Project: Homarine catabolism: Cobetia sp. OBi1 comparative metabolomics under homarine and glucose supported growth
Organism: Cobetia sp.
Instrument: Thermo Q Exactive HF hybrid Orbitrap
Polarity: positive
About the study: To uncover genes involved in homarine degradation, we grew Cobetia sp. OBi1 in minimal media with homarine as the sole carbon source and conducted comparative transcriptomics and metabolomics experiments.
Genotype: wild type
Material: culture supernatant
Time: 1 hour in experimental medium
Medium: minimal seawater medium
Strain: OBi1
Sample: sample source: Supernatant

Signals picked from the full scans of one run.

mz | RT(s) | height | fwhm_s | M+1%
231.077 | 507 | 2.0e4 | 16 | -
371.030 | 507 | 1.9e4 | 19 | -
182.048 | 508 | 2.3e4 | 28 | -
147.081 | 508 | 2.2e4 | 11 | -
130.062 | 508 | 2.1e4 | 16 | -
133.061 | 509 | 5.4e4 | 15 | -
276.128 | 509 | 2.9e4 | 19 | -
137.108 | 509 | 2.7e4 | 95 | -
202.054 | 509 | 2.1e4 | 11 | -
180.102 | 509 | 1.9e4 | 8 | -
240.104 | 510 | 5.6e4 | 23 | -
121.032 | 510 | 2.6e4 | 13 | -
129.077 | 510 | 2.5e4 | 54 | -
221.017 | 510 | 2.1e4 | 12 | -
286.160 | 510 | 2.0e4 | 7 | -
181.015 | 510 | 5.4e4 | 31 | -
182.082 | 510 | 3.9e4 | 21 | -
158.081 | 510 | 2.2e4 | 28 | -
472.177 | 511 | 4.8e4 | 111 | -
247.166 | 511 | 2.9e4 | 15 | -
77.039 | 511 | 2.2e4 | 41 | -
115.051 | 512 | 3.8e4 | 22 | -
136.076 | 512 | 2.3e4 | 34 | -
82.066 | 512 | 1.8e4 | 7 | -
177.114 | 512 | 1.8e4 | 8 | -
140.107 | 512 | 1.7e4 | 8 | -
156.150 | 513 | 2.0e4 | 27 | -
299.155 | 514 | 2.0e4 | 16 | -
167.107 | 514 | 1.7e4 | 12 | -
126.078 | 515 | 3.3e4 | 29 | -
227.212 | 515 | 2.4e4 | 13 | -
447.034 | 515 | 1.8e4 | 10 | -
206.103 | 516 | 3.4e4 | 15 | -
97.065 | 516 | 2.1e4 | 12 | -
330.265 | 516 | 1.9e4 | 16 | -
200.059 | 518 | 3.3e4 | 20 | -
663.455 | 518 | 1.8e4 | 8 | -
170.998 | 518 | 1.8e4 | 7 | -
511.069 | 518 | 1.8e4 | 13 | -
417.120 | 519 | 2.6e4 | 6 | -
372.062 | 519 | 2.4e4 | 18 | -
71.050 | 519 | 1.8e4 | 11 | -
106.075 | 519 | 1.8e4 | 10 | -
243.207 | 519 | 1.8e4 | 27 | -
316.189 | 519 | 1.8e4 | 7 | -
130.087 | 520 | 1.4e5 | 20 | -
396.917 | 520 | 3.4e4 | 34 | -
126.078 | 520 | 2.3e4 | 10 | -
282.031 | 520 | 1.8e4 | 6 | -
358.131 | 521 | 2.4e4 | 12 | -
375.157 | 521 | 2.3e4 | 16 | -
202.964 | 521 | 2.1e4 | 21 | -
227.370 | 521 | 2.0e4 | 14 | -
148.097 | 522 | 5.8e4 | 18 | -
84.082 | 522 | 3.7e4 | 31 | -
170.027 | 522 | 2.7e4 | 80 | -
170.072 | 522 | 2.6e4 | 17 | -
708.513 | 522 | 2.2e4 | 10 | -
361.184 | 523 | 4.2e4 | 22 | -
106.053 | 523 | 3.9e4 | 12 | -
333.169 | 523 | 2.9e4 | 15 | -
355.935 | 523 | 2.8e4 | 64 | -
123.081 | 523 | 2.5e4 | 11 | -
521.170 | 523 | 2.3e4 | 30 | -
207.028 | 524 | 6.4e4 | 15 | -
74.024 | 524 | 4.1e4 | 13 | -
168.066 | 524 | 3.6e4 | 18 | -
247.050 | 524 | 3.1e4 | 17 | -
211.170 | 524 | 2.0e4 | 30 | -
352.260 | 524 | 1.9e4 | 4 | -
180.102 | 524 | 1.8e4 | 7 | -
154.042 | 524 | 1.8e4 | 13 | -
207.124 | 524 | 1.7e4 | 15 | -
213.036 | 524 | 2.9e4 | 13 | -
189.087 | 524 | 2.2e4 | 16 | -
127.062 | 524 | 2.1e4 | 8 | -
494.159 | 524 | 1.7e4 | 18 | -
429.154 | 525 | 5.0e4 | 14 | -
166.054 | 525 | 4.3e4 | 15 | -
138.092 | 525 | 2.8e4 | 116 | -
151.087 | 525 | 2.7e4 | 40 | -
294.207 | 525 | 2.4e4 | 23 | -
78.046 | 526 | 3.3e4 | 12 | -
193.134 | 526 | 1.9e4 | 53 | -
85.040 | 526 | 1.6e4 | 17 | -
102.056 | 527 | 5.5e4 | 14 | -
150.113 | 527 | 2.0e4 | 7 | -
302.306 | 527 | 1.8e4 | 39 | -
134.082 | 528 | 4.9e4 | 19 | -
126.078 | 528 | 2.4e4 | 14 | -
272.143 | 528 | 2.4e4 | 20 | -
134.072 | 528 | 2.4e4 | 56 | -
153.049 | 528 | 2.2e4 | 13 | -
316.285 | 528 | 2.1e4 | 12 | -
73.085 | 528 | 2.0e4 | 20 | -
128.107 | 528 | 1.7e4 | 8 | -
178.123 | 529 | 4.0e4 | 150 | -
229.073 | 529 | 2.0e4 | 13 | -
212.213 | 529 | 1.9e4 | 8 | -
143.045 | 529 | 1.6e4 | 6 | -
